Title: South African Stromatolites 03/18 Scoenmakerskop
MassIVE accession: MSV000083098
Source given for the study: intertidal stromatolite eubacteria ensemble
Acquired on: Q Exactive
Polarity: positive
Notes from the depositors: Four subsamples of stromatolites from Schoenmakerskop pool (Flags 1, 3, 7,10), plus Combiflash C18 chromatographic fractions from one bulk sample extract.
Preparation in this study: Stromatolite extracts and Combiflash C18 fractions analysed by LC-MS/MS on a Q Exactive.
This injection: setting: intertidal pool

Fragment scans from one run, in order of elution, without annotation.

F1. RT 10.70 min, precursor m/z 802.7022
mz_values: [802.707, 478.397, 534.424, 516.417, 257.995, 659.721, 221.799, 399.819, 334.948, 162.892, 143.104]
intensity_values: [999, 128, 108, 37, 33, 27, 24, 23, 23, 22, 21]

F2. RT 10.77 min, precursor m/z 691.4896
mz_values: [142.939, 691.492, 177.055, 91.906, 151.062, 145.029]
intensity_values: [999, 722, 169, 76, 60, 48]

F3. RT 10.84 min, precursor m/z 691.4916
mz_values: [142.939, 691.491, 151.062]
intensity_values: [999, 705, 409]

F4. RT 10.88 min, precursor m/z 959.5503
mz_values: [545.215, 649.226, 959.552, 681.253, 605.238, 523.233, 563.225, 599.253, 91.905, 567.224, 502.201, 530.188, 326.393, 621.230, 589.211, 527.204, 555.777]
intensity_values: [999, 644, 429, 320, 174, 143, 138, 117, 97, 88, 55, 51, 48, 48, 46, 44, 41]

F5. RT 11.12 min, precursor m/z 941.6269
mz_values: [941.622, 631.221, 659.360, 91.904, 405.139, 685.386, 572.202, 97.029, 915.727, 276.242, 356.815]
intensity_values: [999, 269, 182, 151, 123, 105, 81, 72, 66, 59, 55]

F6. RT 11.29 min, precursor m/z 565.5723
mz_values: [282.279, 310.311, 281.295, 309.327, 299.306, 327.337, 565.572]
intensity_values: [999, 982, 286, 281, 217, 214, 100]

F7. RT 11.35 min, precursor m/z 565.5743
mz_values: [310.311, 282.279, 309.327, 281.295, 299.306, 327.337, 565.577, 142.939, 144.935]
intensity_values: [999, 959, 287, 282, 232, 209, 72, 55, 46]

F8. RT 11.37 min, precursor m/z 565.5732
mz_values: [282.279, 310.311, 309.327, 281.295, 299.306, 327.337, 565.571]
intensity_values: [999, 987, 347, 342, 266, 228, 110]

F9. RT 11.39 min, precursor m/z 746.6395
mz_values: [746.638, 450.364, 506.393, 91.903, 716.189, 248.137, 249.144, 128.960, 481.251, 643.002, 379.397, 406.328]
intensity_values: [999, 128, 111, 43, 35, 31, 28, 25, 24, 24, 24, 22]

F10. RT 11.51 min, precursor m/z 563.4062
mz_values: [563.408, 142.939, 209.117, 237.112]
intensity_values: [999, 654, 152, 129]

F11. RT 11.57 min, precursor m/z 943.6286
mz_values: [943.623, 645.343, 405.138, 347.095, 573.935, 86.884, 154.896, 367.316, 162.075, 340.887, 81.080]
intensity_values: [999, 330, 116, 78, 75, 72, 68, 66, 61, 59, 57]

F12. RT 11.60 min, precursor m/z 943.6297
mz_values: [943.628, 645.344, 701.408, 405.137, 409.886, 403.400, 104.129, 85.029]
intensity_values: [999, 209, 145, 103, 54, 44, 40, 39]

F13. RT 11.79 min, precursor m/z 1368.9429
mz_values: [495.267, 663.454, 607.392, 551.329, 439.203, 383.139, 327.076]
intensity_values: [999, 794, 592, 573, 440, 162, 40]

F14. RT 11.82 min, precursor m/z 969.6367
mz_values: [969.638, 685.370, 687.396, 347.100, 814.112, 470.888, 410.959, 611.133, 118.917, 145.049]
intensity_values: [999, 171, 134, 90, 73, 70, 69, 68, 62, 60]

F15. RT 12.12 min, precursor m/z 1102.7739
mz_values: [1102.774, 415.158, 433.169, 203.053, 796.512, 91.905, 259.081, 351.287, 201.036, 590.553, 540.609, 569.622, 252.966, 163.004, 154.993, 91.095]
intensity_values: [999, 250, 110, 64, 56, 52, 41, 41, 36, 34, 32, 31, 30, 30, 28, 25]

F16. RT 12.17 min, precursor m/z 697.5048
mz_values: [202.999, 221.009, 178.999, 326.088, 449.522]
intensity_values: [999, 543, 157, 41, 40]

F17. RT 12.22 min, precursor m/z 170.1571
mz_values: [128.143, 170.154, 111.117]
intensity_values: [999, 812, 201]

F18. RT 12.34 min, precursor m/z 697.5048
mz_values: [202.999, 221.009, 178.998, 241.892]
intensity_values: [999, 502, 198, 41]

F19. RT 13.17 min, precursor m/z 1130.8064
mz_values: [1130.806, 415.158, 433.170, 203.053, 796.520, 259.080, 305.086, 201.038, 738.637, 415.209, 467.204, 245.063, 363.096, 415.919]
intensity_values: [999, 249, 118, 66, 64, 47, 46, 35, 31, 20, 20, 19, 18, 17]

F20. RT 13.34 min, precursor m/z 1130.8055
mz_values: [1130.806, 415.158, 433.166, 91.903, 1027.195, 877.003, 383.461, 262.091, 231.987, 203.052]
intensity_values: [999, 223, 106, 90, 61, 52, 47, 45, 43, 43]

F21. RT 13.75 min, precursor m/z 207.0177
mz_values: [115.964, 133.975, 184.002, 156.991, 165.991, 116.972]
intensity_values: [999, 330, 132, 93, 73, 65]
